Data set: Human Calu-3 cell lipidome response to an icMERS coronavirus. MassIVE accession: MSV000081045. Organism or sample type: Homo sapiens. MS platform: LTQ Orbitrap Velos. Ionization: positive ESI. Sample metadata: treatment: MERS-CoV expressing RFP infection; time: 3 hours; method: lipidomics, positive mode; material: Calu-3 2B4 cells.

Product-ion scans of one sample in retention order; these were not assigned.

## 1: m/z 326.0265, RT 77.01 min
(183.1093,9)
(214.1543,5)
(251.1272,5)
(266.0089,100)
(266.9885,57)
(268.1579,9)
(284.0667,10)
(289.0847,6)
(290.2366,5)
(291.3076,6)
(298.2728,5)
(307.3667,8)
(308.3543,40)
(309.2516,13)

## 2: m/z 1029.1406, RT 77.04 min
(253.2938,18)
(348.6725,24)
(505.4575,13)
(522.6073,13)
(716.0325,16)
(757.6984,13)
(767.8699,16)
(842.8941,14)
(845.0322,14)
(879.0905,13)
(883.8076,18)
(897.9455,20)
(913.8470,17)
(968.8353,24)
(969.7582,14)
(1010.8479,93)
(1012.1338,100)
(1013.4755,21)

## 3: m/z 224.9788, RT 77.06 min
(123.0614,4)
(124.1201,6)
(125.0594,4)
(165.1719,11)
(167.1717,10)
(179.2221,12)
(183.1249,15)
(184.0362,5)
(189.2097,13)
(197.2195,4)
(207.2509,100)
(208.1969,6)

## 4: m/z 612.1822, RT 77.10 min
(149.0450,20)
(221.0845,37)
(222.0849,10)
(223.0809,18)
(239.0953,12)
(266.9992,12)
(281.0508,15)
(283.0487,15)
(285.0098,19)
(286.0101,8)
(287.0070,14)
(299.0614,15)
(301.0593,11)
(355.0703,61)
(356.0703,44)
(357.0675,100)
(402.9828,18)
(417.0348,13)

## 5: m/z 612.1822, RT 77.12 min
(221.0034,6)
(283.0320,4)
(355.0601,58)
(356.0735,36)
(357.0625,100)
(373.0622,7)
(579.2390,9)
(594.5580,6)
(595.4143,11)

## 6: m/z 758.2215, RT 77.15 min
(147.0656,7)
(149.0449,25)
(184.0733,100)
(221.0844,20)
(225.0436,11)
(239.0949,6)
(281.0511,45)
(285.0085,4)
(299.0618,31)
(326.9680,4)
(341.0178,30)
(344.9767,6)
(355.0699,19)
(359.0283,21)
(415.0376,21)
(429.0884,6)

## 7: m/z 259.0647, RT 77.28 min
(130.1438,13)
(133.0692,16)
(156.9200,29)
(163.1776,13)
(178.0285,16)
(199.1287,57)
(200.0509,32)
(201.1132,31)
(203.2050,12)
(213.2379,19)
(215.1742,19)
(217.0786,68)
(223.0444,24)
(225.1898,14)
(232.0817,16)
(241.1815,100)
(242.1662,58)
(242.9340,20)

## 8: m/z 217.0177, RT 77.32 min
(109.1366,7)
(111.1397,20)
(124.0293,7)
(125.0182,6)
(132.9800,5)
(140.1073,5)
(155.0064,82)
(157.0597,73)
(157.9150,24)
(161.1104,7)
(173.0225,54)
(173.9993,11)
(175.0608,5)
(182.0263,8)
(188.8757,9)
(199.0703,100)

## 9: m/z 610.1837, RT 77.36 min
(149.0449,15)
(221.0845,32)
(239.0952,10)
(266.9992,10)
(281.0513,20)
(285.0098,20)
(299.0619,13)
(355.0702,100)
(400.9846,15)
(415.0369,10)
(418.9948,4)

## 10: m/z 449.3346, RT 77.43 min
(99.0949,11)
(100.0517,9)
(141.1098,30)
(142.1580,27)
(289.2693,21)
(290.1535,28)
(291.1661,37)
(308.1490,14)
(309.2048,9)
(361.3345,8)
(364.8180,8)
(388.4476,8)
(389.3404,14)
(390.1536,10)
(391.2917,23)
(413.3369,16)
(431.4018,100)
(432.4129,12)

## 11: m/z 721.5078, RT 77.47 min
(183.9644,100)
(184.9330,19)
(413.2063,12)
(436.4175,14)
(465.2537,13)
(535.3076,14)
(567.9700,13)
(570.4916,12)
(577.3929,11)
(597.7463,15)
(607.3963,12)
(661.5396,79)
(663.4211,33)
(678.0139,15)
(687.6273,12)
(690.2128,16)
(703.7213,74)
(704.5564,42)

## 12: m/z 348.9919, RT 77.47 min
(97.1010,73)
(173.1551,81)
(225.9234,71)
(331.2658,100)

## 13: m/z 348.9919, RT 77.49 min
(99.1036,6)
(106.9946,5)
(123.1192,7)
(179.1780,7)
(181.0162,4)
(195.2075,14)
(203.2577,6)
(205.1425,6)
(206.1261,4)
(241.0601,4)
(275.3353,11)
(289.1627,10)
(290.9703,12)
(307.1867,21)
(321.2482,8)
(330.1932,12)
(331.2630,100)
(332.2910,27)

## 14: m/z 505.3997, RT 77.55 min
(223.2132,7)
(271.0781,5)
(281.1754,6)
(283.2053,6)
(431.3381,6)
(443.7482,7)
(444.7543,8)
(445.4579,33)
(446.4820,9)
(447.4172,19)
(448.2431,6)
(461.4970,10)
(462.4137,6)
(463.4988,5)
(469.3031,5)
(487.4954,100)
(488.4063,34)
(497.0776,35)

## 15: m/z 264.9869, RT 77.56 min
(221.9929,8)
(222.9771,100)
(223.9783,83)
(224.9791,31)
(247.2424,6)
(264.9873,82)

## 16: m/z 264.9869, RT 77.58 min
(81.0329,5)
(109.1076,5)
(122.9869,6)
(135.0670,4)
(137.0857,5)
(149.1000,7)
(151.1069,8)
(173.0086,5)
(177.1187,6)
(181.0884,9)
(191.1595,8)
(205.0937,11)
(209.0275,6)
(223.0306,6)
(246.2734,5)
(247.1832,100)
(248.0057,4)

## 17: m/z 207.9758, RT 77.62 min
(95.1098,9)
(98.1046,19)
(99.1212,6)
(110.0958,22)
(116.0955,36)
(123.9975,11)
(126.1512,14)
(136.0387,21)
(137.1490,13)
(138.9267,25)
(148.0759,32)
(162.1538,7)
(163.1158,47)
(166.1787,100)
(166.9845,16)
(180.1576,59)
(191.1136,45)
(193.1126,14)

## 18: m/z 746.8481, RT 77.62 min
(184.0735,29)
(703.4698,1)
(746.8471,100)

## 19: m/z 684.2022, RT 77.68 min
(147.0656,7)
(149.0449,27)
(207.0326,10)
(221.0845,43)
(223.0642,7)
(225.0431,25)
(239.0951,13)
(266.9991,10)
(281.0513,17)
(285.0098,18)
(299.0620,14)
(341.0178,100)
(355.0702,64)
(359.0287,73)
(400.9849,15)
(418.9955,4)
(429.0888,41)
(475.0034,6)

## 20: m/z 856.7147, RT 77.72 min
(183.9872,100)
(573.6223,6)
(600.6393,6)
(797.6956,12)
(838.7885,8)
(839.5447,4)

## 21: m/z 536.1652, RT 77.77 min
(147.0655,13)
(149.0449,51)
(167.0559,5)
(221.0839,14)
(223.0639,10)
(281.0513,100)
(299.0619,72)
(326.9659,12)
(341.0180,13)
(344.9762,16)
(359.0280,8)
(415.0369,48)

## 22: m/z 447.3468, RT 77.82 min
(85.0531,23)
(99.0248,18)
(141.0752,78)
(148.9438,7)
(289.0901,100)
(307.1977,31)

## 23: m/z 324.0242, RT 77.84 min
(95.0184,5)
(179.1856,4)
(180.0043,11)
(181.0361,8)
(249.2199,4)
(263.1691,6)
(264.0128,71)
(264.9589,91)
(266.0718,19)
(280.2054,5)
(283.0208,5)
(288.3275,8)
(289.3161,6)
(296.3241,4)
(305.2195,17)
(306.2816,100)
(307.2636,40)

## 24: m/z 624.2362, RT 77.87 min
(147.0655,9)
(149.0449,33)
(207.0324,18)
(221.0844,100)
(225.0429,54)
(239.0950,33)
(281.0508,27)
(295.1030,35)
(299.0617,18)
(313.1125,5)
(355.0692,8)
(369.1201,11)

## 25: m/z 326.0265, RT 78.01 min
(266.0136,100)
(267.1250,54)
(268.1355,6)
(280.2978,5)
(284.2721,8)
(290.3172,5)
(307.3431,9)
(308.2399,37)
(309.1674,17)

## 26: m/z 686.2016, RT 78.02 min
(149.0448,46)
(221.0845,59)
(223.0802,20)
(225.0434,37)
(281.0515,20)
(285.0097,22)
(341.0176,83)
(342.0178,40)
(343.0152,100)
(355.0701,57)
(356.0708,31)
(357.0677,60)
(359.0288,68)
(360.0289,36)
(361.0260,62)
(402.9829,21)
(429.0883,23)
(431.0866,40)

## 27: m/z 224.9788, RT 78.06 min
(123.0355,5)
(127.0861,6)
(137.0462,4)
(153.1377,6)
(161.1702,4)
(165.0298,22)
(166.0848,5)
(168.1494,13)
(181.1685,6)
(182.1686,9)
(183.2356,15)
(184.0293,18)
(189.1808,8)
(207.0948,100)
(208.1087,21)

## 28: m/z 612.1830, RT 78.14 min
(149.0450,20)
(221.0846,32)
(222.0845,8)
(223.0809,14)
(239.0954,11)
(266.9994,9)
(281.0513,18)
(282.0521,8)
(283.0482,15)
(285.0100,18)
(287.0068,15)
(299.0616,11)
(301.0600,9)
(355.0703,56)
(356.0710,35)
(357.0677,100)
(402.9830,18)
(417.0354,13)

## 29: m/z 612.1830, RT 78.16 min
(221.0383,4)
(355.0572,57)
(356.0656,31)
(357.0735,100)
(373.0931,5)
(579.1450,9)
(594.6387,4)
(595.4551,10)

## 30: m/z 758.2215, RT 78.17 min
(147.0657,11)
(149.0449,32)
(184.0735,100)
(221.0845,29)
(225.0431,14)
(239.0946,6)
(281.0513,59)
(285.0104,7)
(299.0620,33)
(326.9657,5)
(341.0179,39)
(344.9760,8)
(355.0699,21)
(359.0291,31)
(415.0362,31)
(429.0893,9)

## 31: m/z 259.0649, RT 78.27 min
(113.0749,5)
(137.0793,9)
(147.0347,17)
(157.0601,19)
(159.0257,11)
(163.0764,7)
(170.0750,6)
(175.0533,20)
(185.0822,10)
(187.2348,16)
(199.1425,18)
(200.0414,8)
(203.1796,31)
(215.2596,13)
(217.1351,56)
(231.2643,9)
(241.1883,100)
(242.1576,30)

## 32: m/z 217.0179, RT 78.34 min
(110.9536,6)
(135.0656,6)
(155.0721,29)
(157.0285,49)
(157.9514,12)
(158.8797,4)
(172.9999,96)
(175.1298,22)
(175.9550,7)
(181.0715,7)
(182.0461,5)
(199.0341,100)
(200.0107,10)

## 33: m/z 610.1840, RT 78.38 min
(149.0450,14)
(221.0846,30)
(239.0953,10)
(266.9993,11)
(281.0514,20)
(285.0100,20)
(299.0621,14)
(355.0704,100)
(400.9850,16)
(415.0373,10)
(418.9956,4)

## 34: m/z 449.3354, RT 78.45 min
(85.0869,13)
(100.0793,9)
(141.1054,60)
(142.0981,39)
(178.9960,18)
(289.1784,12)
(290.2074,39)
(291.1168,61)
(295.2664,7)
(308.3019,16)
(309.2860,23)
(387.3517,13)
(389.3409,38)
(390.3853,13)
(391.1832,26)
(413.4818,26)
(431.3506,100)
(432.3731,33)

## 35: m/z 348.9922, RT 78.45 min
(106.0486,42)
(107.8654,48)
(109.1014,49)
(117.9754,40)
(141.0123,37)
(157.8445,38)
(171.1462,46)
(238.8504,44)
(271.3027,53)
(288.9815,100)

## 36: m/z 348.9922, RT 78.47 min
(95.0825,9)
(99.1151,7)
(160.9606,5)
(186.9994,8)
(193.1688,7)
(249.3132,7)
(251.1915,6)
(266.9260,10)
(285.0946,5)
(289.0916,24)
(289.8899,6)
(291.0157,22)
(303.1729,14)
(305.1291,22)
(307.3319,8)
(313.2674,9)
(331.2550,100)
(332.0759,6)

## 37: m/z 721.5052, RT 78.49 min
(184.0709,100)
(405.1862,18)
(506.3766,18)
(555.8560,17)
(581.5193,24)
(597.5272,28)
(598.5699,19)
(636.1588,28)
(637.4769,16)
(660.8188,49)
(661.5833,49)
(663.3040,37)
(685.7839,22)
(702.8604,54)
(703.6154,75)
(704.6364,32)
(705.6355,35)
(713.0685,17)

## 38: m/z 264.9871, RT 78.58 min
(221.9926,7)
(222.9770,100)
(223.9782,75)
(224.9790,25)
(264.9872,81)

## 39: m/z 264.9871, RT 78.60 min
(81.1124,4)
(95.0594,8)
(109.1316,4)
(111.1334,4)
(123.0584,7)
(137.1468,8)
(149.1064,8)
(151.1400,7)
(177.1327,8)
(181.1262,8)
(191.1187,6)
(205.1353,5)
(207.1009,7)
(209.0826,5)
(219.1362,5)
(223.1932,8)
(247.1807,100)
(248.1609,5)

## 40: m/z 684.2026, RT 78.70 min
(147.0658,8)
(149.0449,25)
(207.0324,9)
(221.0844,41)
(223.0641,7)
(225.0430,25)
(239.0952,14)
(266.9991,9)
(281.0513,19)
(285.0096,16)
(299.0620,11)
(341.0177,100)
(355.0701,62)
(359.0286,73)
(400.9847,15)
(418.9947,5)
(429.0884,38)
(475.0036,7)

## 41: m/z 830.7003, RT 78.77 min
(184.0053,100)
(574.5484,6)
(689.8624,15)
(770.8970,6)
(771.5389,21)
(812.9227,20)
(813.8714,6)

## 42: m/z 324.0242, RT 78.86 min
(178.1780,6)
(180.0861,7)
(181.0424,5)
(183.1309,7)
(211.0594,7)
(212.1299,7)
(222.1978,5)
(234.2637,5)
(243.1495,6)
(249.2356,6)
(264.0102,91)
(265.0172,100)
(266.1075,35)
(267.1049,8)
(282.2122,11)
(306.1608,92)
(307.3758,13)
(308.1036,5)

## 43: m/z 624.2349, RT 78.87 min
(147.0656,10)
(149.0450,28)
(207.0324,22)
(221.0846,100)
(225.0432,62)
(239.0952,31)
(281.0514,30)
(295.1032,36)
(299.0622,21)
(355.0707,6)
(369.1235,8)

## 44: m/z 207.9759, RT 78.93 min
(112.9906,1)
(148.1126,1)
(151.1230,1)
(166.0863,4)
(171.1466,1)
(190.1595,1)
(207.9762,100)

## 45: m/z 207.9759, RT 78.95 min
(67.0310,5)
(108.1115,9)
(112.0455,6)
(124.0229,11)
(131.0886,16)
(135.0753,9)
(148.0797,11)
(150.0531,4)
(151.0424,6)
(152.2011,6)
(162.1165,6)
(165.0172,41)
(166.0649,57)
(166.9874,30)
(173.1010,19)
(180.0873,41)
(190.1326,100)
(191.1176,63)

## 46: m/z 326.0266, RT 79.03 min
(251.2341,5)
(265.9831,100)
(267.0566,56)
(280.3159,5)
(281.2561,4)
(284.2346,11)
(285.1340,4)
(290.3212,6)
(298.2965,5)
(308.2391,36)
(309.2849,20)

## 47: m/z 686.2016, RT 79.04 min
(149.0448,52)
(221.0843,68)
(223.0802,24)
(225.0432,41)
(239.0951,23)
(285.0103,19)
(341.0174,99)
(342.0176,56)
(343.0154,100)
(355.0700,62)
(356.0705,30)
(357.0675,67)
(359.0287,74)
(360.0288,37)
(361.0260,74)
(402.9828,18)
(429.0885,24)
(431.0864,52)

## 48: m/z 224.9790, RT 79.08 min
(105.0399,7)
(123.0623,9)
(124.1018,17)
(149.1172,7)
(150.1454,6)
(150.9523,12)
(165.1299,19)
(167.1048,8)
(168.1634,15)
(169.0817,10)
(179.1501,21)
(182.1032,13)
(183.1730,19)
(184.0696,28)
(193.1903,8)
(197.1353,15)
(207.1095,100)
(208.0958,15)

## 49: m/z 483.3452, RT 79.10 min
(297.2443,9)
(325.2520,10)
(329.3369,12)
(343.3214,10)
(363.4048,9)
(379.1609,12)
(401.2625,10)
(409.3200,17)
(423.1972,52)
(424.2061,17)
(425.3839,25)
(439.5346,11)
(447.3294,19)
(465.4557,100)
(466.4226,68)
(467.3790,12)
(474.7894,16)
(475.5441,18)

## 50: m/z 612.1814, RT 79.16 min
(149.0449,20)
(221.0844,34)
(222.0847,8)
(223.0809,14)
(239.0951,12)
(266.9991,10)
(281.0515,17)
(282.0512,9)
(283.0483,13)
(285.0098,19)
(287.0068,14)
(299.0618,10)
(301.0590,12)
(355.0703,64)
(356.0707,38)
(357.0678,100)
(402.9821,17)
(417.0343,11)

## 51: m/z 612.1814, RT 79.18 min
(281.0960,5)
(355.0795,57)
(356.0962,34)
(357.0688,100)
(373.1079,7)
(579.2286,6)
(595.1925,16)

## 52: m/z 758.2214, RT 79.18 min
(147.0655,11)
(149.0449,34)
(184.0735,100)
(207.0321,6)
(221.0846,34)
(225.0433,18)
(239.0954,10)
(281.0512,59)
(285.0108,5)
(299.0620,42)
(326.9643,6)
(341.0177,45)
(344.9772,8)
(355.0705,28)
(359.0286,30)
(415.0366,34)
(429.0882,11)
(475.0020,4)

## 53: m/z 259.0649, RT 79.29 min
(135.0870,20)
(139.1199,22)
(139.8700,21)
(149.1811,18)
(159.1521,19)
(163.1685,18)
(170.9339,26)
(175.1222,67)
(177.1223,65)
(185.0985,31)
(189.1939,17)
(199.1528,48)
(201.9000,31)
(213.2128,20)
(215.1682,21)
(217.0587,100)
(231.2302,35)
(242.2628,66)

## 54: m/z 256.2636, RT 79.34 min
(100.0654,11)
(135.0891,15)
(136.0829,10)
(137.1609,9)
(170.1348,9)
(179.9968,13)
(182.1208,9)
(196.1313,49)
(197.0821,34)
(198.1143,15)
(210.1401,14)
(213.1715,21)
(214.1215,32)
(220.2604,11)
(226.1732,12)
(229.2020,14)
(238.1501,97)
(239.2241,100)

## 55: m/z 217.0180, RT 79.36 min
(59.0788,22)
(111.1043,14)
(114.9542,9)
(121.1203,10)
(129.1111,20)
(135.0475,8)
(143.0609,6)
(147.0123,6)
(149.0694,5)
(155.0499,97)
(157.0102,79)
(157.9258,8)
(159.0007,14)
(159.9214,7)
(173.0665,67)
(175.1931,14)
(189.1454,25)
(199.0985,100)

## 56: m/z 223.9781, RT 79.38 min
(97.0711,10)
(110.1367,20)
(115.9773,11)
(138.0871,13)
(139.1091,12)
(146.1374,12)
(148.0208,24)
(150.8709,11)
(163.8118,87)
(164.8416,15)
(178.1331,11)
(180.9478,19)
(182.0548,17)
(182.9627,40)
(206.1293,100)
(207.2038,43)
(208.2227,9)
(209.9894,12)

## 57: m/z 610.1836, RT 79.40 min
(147.0659,4)
(149.0450,14)
(221.0846,30)
(239.0953,10)
(266.9992,11)
(281.0514,20)
(285.0099,21)
(299.0620,14)
(355.0703,100)
(400.9849,14)
(415.0371,9)

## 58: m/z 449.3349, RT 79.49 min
(85.0511,19)
(99.1018,11)
(141.0871,44)
(142.1093,36)
(255.1753,8)
(289.1308,14)
(290.1927,40)
(291.1805,46)
(308.9462,30)
(375.3246,8)
(387.2204,9)
(389.2735,38)
(390.1072,16)
(391.1705,32)
(403.3951,9)
(405.3643,12)
(431.4020,100)
(432.3635,20)

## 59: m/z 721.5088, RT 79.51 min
(184.0226,26)
(395.3093,10)
(404.1706,10)
(477.2459,10)
(575.0142,12)
(595.2944,26)
(597.6108,17)
(605.1116,12)
(636.3005,15)
(639.2836,24)
(640.2015,10)
(661.3224,37)
(662.1033,10)
(663.5095,34)
(679.8273,20)
(703.5039,100)
(704.4755,25)
(712.8873,10)

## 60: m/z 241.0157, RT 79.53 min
(181.0107,100)
(182.0106,82)
(183.0092,13)
(195.2059,7)
(199.1522,7)
(205.1965,9)
(223.1661,44)
(224.2850,5)

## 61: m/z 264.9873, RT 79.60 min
(221.9929,6)
(222.9771,100)
(223.9784,78)
(224.9792,26)
(247.2425,5)
(264.9873,83)

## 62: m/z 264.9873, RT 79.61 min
(97.1326,5)
(135.1617,6)
(177.1420,5)
(181.0480,5)
(205.2481,6)
(207.1294,10)
(223.1494,4)
(237.2405,6)
(247.2383,100)

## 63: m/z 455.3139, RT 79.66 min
(281.1171,8)
(297.1633,9)
(315.3062,9)
(329.2699,15)
(337.3233,13)
(371.1821,12)
(373.0640,15)
(374.1195,10)
(381.2844,12)
(393.2049,14)
(395.1569,41)
(397.3077,23)
(399.3675,9)
(411.3489,11)
(419.3403,20)
(437.4316,100)
(438.2325,49)
(447.0716,11)

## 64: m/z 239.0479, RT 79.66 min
(116.9680,40)
(117.9712,15)
(124.1116,4)
(138.0006,87)
(138.9846,7)
(156.0113,8)
(162.0006,42)
(179.0272,100)
(180.0109,11)
(180.9953,56)
(182.1541,16)
(195.0364,7)
(196.0397,38)
(196.1697,5)
(197.0409,80)
(221.2020,6)
(222.1856,7)

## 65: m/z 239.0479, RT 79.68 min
(178.9758,100)
(181.1427,9)
(182.1813,5)
(196.0348,18)
(197.0179,41)
(203.0918,6)
(221.1598,38)
(222.1839,8)

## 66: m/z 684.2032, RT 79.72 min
(147.0658,9)
(149.0450,29)
(207.0326,9)
(221.0846,45)
(223.0636,7)
(225.0432,28)
(239.0952,15)
(266.9994,10)
(281.0516,18)
(285.0098,20)
(299.0622,12)
(341.0180,100)
(355.0705,67)
(359.0289,77)
(400.9848,16)
(418.9955,5)
(429.0887,41)
(475.0036,7)

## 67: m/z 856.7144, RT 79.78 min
(184.0017,100)
(599.5193,7)
(771.4727,5)
(796.2297,4)
(796.9150,19)
(797.7340,24)
(798.8691,9)
(838.9606,9)
(839.8248,6)

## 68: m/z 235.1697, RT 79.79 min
(108.9264,2)
(114.9522,4)
(132.9629,8)
(156.9994,8)
(175.0101,1)
(179.1067,12)
(193.0206,22)
(235.1692,100)

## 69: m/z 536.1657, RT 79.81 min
(147.0656,12)
(149.0450,40)
(167.0551,6)
(221.0845,15)
(223.0632,7)
(239.0945,4)
(281.0514,100)
(299.0621,67)
(326.9666,13)
(341.0177,16)
(344.9760,15)
(359.0284,10)
(415.0369,49)

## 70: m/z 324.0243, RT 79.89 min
(179.0768,12)
(209.1827,9)
(236.2262,6)
(239.1206,6)
(242.9170,9)
(250.1182,8)
(264.0381,90)
(265.0600,100)
(266.1386,14)
(267.1187,6)
(268.1731,9)
(280.1765,7)
(282.0675,9)
(283.2065,7)
(288.2329,7)
(296.2276,7)
(306.3068,60)
(307.2527,28)

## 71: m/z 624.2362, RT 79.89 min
(147.0659,12)
(149.0450,37)
(207.0329,17)
(221.0846,100)
(225.0432,56)
(239.0950,30)
(281.0517,26)
(295.1032,35)
(299.0617,26)
(355.0700,8)
(369.1229,9)

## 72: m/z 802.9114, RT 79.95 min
(184.0737,32)
(802.9104,100)

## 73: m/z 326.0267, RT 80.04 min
(224.9792,36)
(266.0058,41)
(266.9898,100)

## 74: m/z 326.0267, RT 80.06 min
(238.1239,4)
(251.1802,9)
(253.2501,7)
(265.2842,5)
(266.0117,100)
(267.0021,46)
(269.1182,4)
(290.0992,4)
(307.3177,9)
(308.2219,53)
(309.2104,16)
(318.2449,4)
